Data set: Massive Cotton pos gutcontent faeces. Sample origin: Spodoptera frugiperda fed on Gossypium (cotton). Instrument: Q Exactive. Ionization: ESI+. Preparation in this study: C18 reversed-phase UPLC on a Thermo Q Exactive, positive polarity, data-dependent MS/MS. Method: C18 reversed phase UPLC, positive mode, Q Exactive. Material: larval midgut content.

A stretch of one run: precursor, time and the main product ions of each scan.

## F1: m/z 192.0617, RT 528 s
68.983 4
82.014 5
86.993 4
96.995 3
100.025 5
110.009 33
118.984 4
123.965 8
128.020 100
141.959 2
146.030 12
151.035 10
168.940 3
169.035 5

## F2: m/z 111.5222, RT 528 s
56.966 6
79.000 17
79.019 4
79.997 16
80.035 3
88.005 100
89.003 71
90.872 2
97.010 8
98.008 11

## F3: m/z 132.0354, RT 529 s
79.000 20
79.019 5
79.997 17
83.913 4
86.097 6
88.005 100
89.003 67
97.010 26
98.008 13
99.004 15
100.014 6
115.964 11
117.960 8
122.020 46

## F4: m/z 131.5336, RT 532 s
79.000 15
79.019 7
88.005 100
97.010 15
99.004 4
100.014 4
109.977 2
111.021 8
115.964 14
116.972 2
122.019 18

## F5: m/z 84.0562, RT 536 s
56.050 26
84.056 100

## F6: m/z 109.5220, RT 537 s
67.055 2
74.998 3
77.002 2
77.999 72
86.007 3
87.005 100

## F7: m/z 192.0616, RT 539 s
68.983 2
82.014 6
86.993 5
100.025 6
110.009 25
123.965 3
128.019 100
146.030 9
151.035 11
166.987 2
168.940 3
169.035 4

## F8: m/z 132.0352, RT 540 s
79.000 10
79.018 6
79.997 13
88.005 100
89.002 72
89.013 9
97.010 14
98.008 15
99.004 17
100.014 9
112.018 5
115.964 14
117.960 13
122.019 36

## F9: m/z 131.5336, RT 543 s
78.999 13
79.018 9
88.005 100
97.010 16
99.004 4
100.015 2
111.021 4
115.964 10
116.972 3
122.019 15

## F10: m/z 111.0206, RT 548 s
56.965 4
60.045 3
79.000 21
79.018 5
88.005 100
97.010 11

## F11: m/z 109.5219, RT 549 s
68.994 2
74.998 3
77.999 75
86.007 3
87.005 100
96.010 2

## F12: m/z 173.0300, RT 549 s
99.004 6
104.009 6
122.019 38
130.966 3
132.004 36
148.977 3
150.014 100
173.030 6

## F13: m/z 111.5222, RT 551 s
56.965 5
60.945 3
79.000 26
79.019 7
79.997 17
80.035 3
88.005 100
89.002 85
97.010 8
98.008 8

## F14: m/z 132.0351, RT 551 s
79.000 10
79.018 12
79.997 8
88.005 100
89.002 81
91.009 5
97.010 21
98.008 16
99.004 9
111.020 11
115.964 14
116.972 5
117.960 12
122.019 39

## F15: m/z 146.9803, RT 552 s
64.928 10
69.967 6
77.050 6
83.090 7
91.055 22
105.954 9
117.853 7
119.049 66
123.965 84
124.015 100

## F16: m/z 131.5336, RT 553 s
78.999 16
79.019 10
88.005 100
97.010 12
99.004 4
111.020 6
115.964 10
116.972 3
122.020 11

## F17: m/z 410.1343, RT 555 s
324.097 6
367.080 23
368.088 100
410.135 64

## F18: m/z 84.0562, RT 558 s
56.050 24
67.055 3
84.056 100

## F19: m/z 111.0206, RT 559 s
56.965 3
77.999 2
79.000 24
79.018 4
88.005 100
97.010 9

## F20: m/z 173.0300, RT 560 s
80.993 2
99.004 5
104.009 5
122.019 38
130.967 2
132.004 34
148.977 3
149.978 2
150.014 100
173.030 6

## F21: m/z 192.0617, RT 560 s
82.014 8
86.993 4
96.996 4
100.025 6
110.009 28
118.984 2
123.964 7
128.019 100
146.030 12
151.024 2
151.035 12
168.941 4
169.035 4

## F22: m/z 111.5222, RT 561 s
52.978 3
56.966 3
60.045 3
70.066 2
79.000 20
79.019 5
79.997 17
80.035 3
84.059 2
88.005 100
89.003 72
97.010 8
98.008 10
104.082 2

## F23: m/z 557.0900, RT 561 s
136.090 4
167.835 5
194.869 5
271.041 7
277.803 4
282.313 4
305.294 4
308.029 16
309.037 30
345.046 4
359.919 5
471.086 7
513.100 21
557.090 100

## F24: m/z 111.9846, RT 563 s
79.997 15
80.035 3
88.005 9
89.003 100
98.008 14

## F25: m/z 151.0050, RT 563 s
68.953 4
68.983 10
82.014 20
86.993 13
87.016 2
100.025 30
105.004 10
110.009 28
118.035 7
123.041 2
128.020 100
146.030 14

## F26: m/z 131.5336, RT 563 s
69.994 3
79.000 13
79.019 10
88.005 100
97.010 13
99.004 7
100.014 4
111.020 6
115.965 11
116.972 3
118.052 2
122.019 14

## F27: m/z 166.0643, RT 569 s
55.922 5
84.012 44
102.022 100
120.033 29
120.081 9
125.038 14
130.992 7
142.967 60
148.018 7

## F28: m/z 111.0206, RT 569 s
56.966 2
60.045 2
69.994 2
79.000 27
79.018 3
88.005 100
97.010 14

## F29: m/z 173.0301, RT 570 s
80.993 3
88.014 2
99.004 4
104.009 8
122.020 40
130.967 3
132.004 35
148.977 3
150.014 100
173.030 6

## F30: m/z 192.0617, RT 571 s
68.983 3
82.014 7
86.993 4
96.996 3
100.025 8
110.009 31
123.965 6
128.020 100
146.030 15
151.035 13
168.940 2
169.034 5

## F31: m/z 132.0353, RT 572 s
78.999 11
79.018 9
79.997 11
86.097 5
88.005 100
89.003 70
97.010 11
98.008 16
99.004 8
100.014 7
111.021 7
115.964 11
117.960 10
122.020 24

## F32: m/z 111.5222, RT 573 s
56.966 4
60.045 5
64.044 2
79.000 26
79.018 6
79.997 19
88.005 100
89.002 60
97.010 9
98.008 4

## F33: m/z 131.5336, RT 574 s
72.018 2
79.000 15
79.018 7
88.005 100
97.010 12
100.014 4
111.021 5
115.964 11
116.972 3
122.019 8

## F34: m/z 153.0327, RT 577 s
79.997 23
84.012 7
88.005 18
89.003 100
98.008 14
100.014 10
101.012 8
111.969 10
112.007 7
112.018 30
117.960 11
130.017 25
135.970 8
140.976 8

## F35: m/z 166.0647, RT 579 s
53.036 5
63.026 6
63.928 5
74.106 5
84.012 47
102.022 100
107.975 6
115.964 7
120.033 32
120.081 10
125.038 16
142.967 64
143.048 11
148.018 7

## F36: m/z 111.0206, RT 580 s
56.966 3
79.000 18
79.018 3
88.005 100
97.010 9

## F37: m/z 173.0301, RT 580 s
80.993 3
99.004 5
104.009 5
122.020 39
130.967 2
132.004 32
145.035 2
148.977 4
150.014 100
173.030 6

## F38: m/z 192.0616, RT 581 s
68.983 2
82.014 6
86.993 2
96.996 4
100.025 8
105.004 2
110.009 33
118.985 3
123.965 6
128.020 100
146.030 12
151.035 10
168.940 3
169.035 5

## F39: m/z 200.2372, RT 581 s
55.935 9
70.959 4
88.969 11
96.961 4
107.951 7
114.972 21
117.935 16
128.951 100
135.945 33
146.961 15
153.956 5
158.961 47
176.972 8
200.237 10

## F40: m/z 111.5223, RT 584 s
56.966 4
60.045 3
60.984 3
61.966 3
70.992 3
79.000 25
79.018 4
79.997 16
88.005 100
89.003 64
89.040 6
96.082 3
97.010 8
98.008 6

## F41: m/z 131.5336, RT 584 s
79.000 15
79.018 6
88.005 100
97.010 11
99.003 2
100.015 4
111.021 4
115.964 10
116.972 4
122.019 7

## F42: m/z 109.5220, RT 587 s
72.938 2
74.998 4
77.002 2
77.999 69
86.007 4
87.005 100
89.009 2
96.010 2

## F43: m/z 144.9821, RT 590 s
62.930 5
93.037 3
97.008 2
103.956 5
104.009 10
121.966 47
122.019 100
140.030 3
144.982 3

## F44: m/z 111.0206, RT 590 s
56.965 4
60.045 2
79.000 27
79.018 6
88.005 100
97.010 12

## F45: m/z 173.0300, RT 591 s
80.993 2
99.004 4
104.009 5
122.019 36
130.967 3
132.004 31
145.035 2
148.977 3
150.014 100
173.030 6

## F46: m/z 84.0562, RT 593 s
56.050 34
84.056 100

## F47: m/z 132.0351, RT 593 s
79.000 9
79.019 4
79.997 9
88.005 100
89.002 66
97.010 13
98.008 11
99.004 7
111.021 4
112.018 5
115.964 15
116.972 5
117.960 10
122.019 15

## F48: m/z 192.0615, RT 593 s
68.983 3
82.014 4
86.993 4
100.025 7
110.009 27
118.984 3
123.964 4
128.019 100
146.030 11
148.977 2
151.035 11

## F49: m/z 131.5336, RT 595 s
52.002 2
78.999 18
79.018 8
88.005 100
91.097 2
97.010 10
111.020 3
115.964 12
116.972 3
122.019 6

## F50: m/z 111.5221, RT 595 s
53.026 2
57.089 3
70.061 2
79.000 29
79.997 19
80.035 3
88.005 100
89.002 68
97.010 8
98.008 8

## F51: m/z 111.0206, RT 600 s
56.966 3
60.045 3
79.000 26
79.019 8
88.005 100
97.010 12

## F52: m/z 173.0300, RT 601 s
80.993 2
89.940 2
99.004 5
104.009 6
122.020 36
130.967 3
132.004 36
145.035 2
148.977 4
149.979 2
150.014 100
173.030 8

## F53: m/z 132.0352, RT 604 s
78.999 17
79.019 7
79.997 12
88.005 100
89.003 63
91.009 3
97.010 14
98.008 15
99.004 9
100.014 6
111.021 8
115.964 14
117.960 9
122.020 14

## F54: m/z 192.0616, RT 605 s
68.983 3
82.014 6
86.993 3
96.996 2
100.025 6
110.009 29
123.965 5
128.019 100
146.030 12
148.977 2
150.022 2
151.035 10
169.035 3

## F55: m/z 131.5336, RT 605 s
68.891 2
69.994 3
79.000 24
79.019 5
88.005 100
97.010 14
99.004 3
100.014 3
111.021 4
115.964 15
116.972 3
122.019 6

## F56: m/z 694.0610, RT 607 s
147.044 100
249.076 25
357.977 17
358.984 55
371.956 27
375.987 35
399.986 37
411.987 28
426.002 21
453.998 16
460.022 18
484.007 16
502.018 36
504.013 44

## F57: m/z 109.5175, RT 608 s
56.965 5
57.936 2
60.045 4
79.000 32
79.018 4
79.997 17
88.005 100
89.003 75
89.040 4
97.010 10
98.008 9
105.951 3

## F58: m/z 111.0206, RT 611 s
56.965 3
79.000 22
79.019 3
88.005 100
97.010 10

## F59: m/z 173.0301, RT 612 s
80.993 2
99.004 4
104.009 7
122.020 35
130.966 3
132.004 35
145.035 2
148.977 4
149.981 3
150.014 100
173.030 7

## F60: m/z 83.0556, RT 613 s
51.134 13
56.050 100
71.686 13
71.858 14
79.384 14
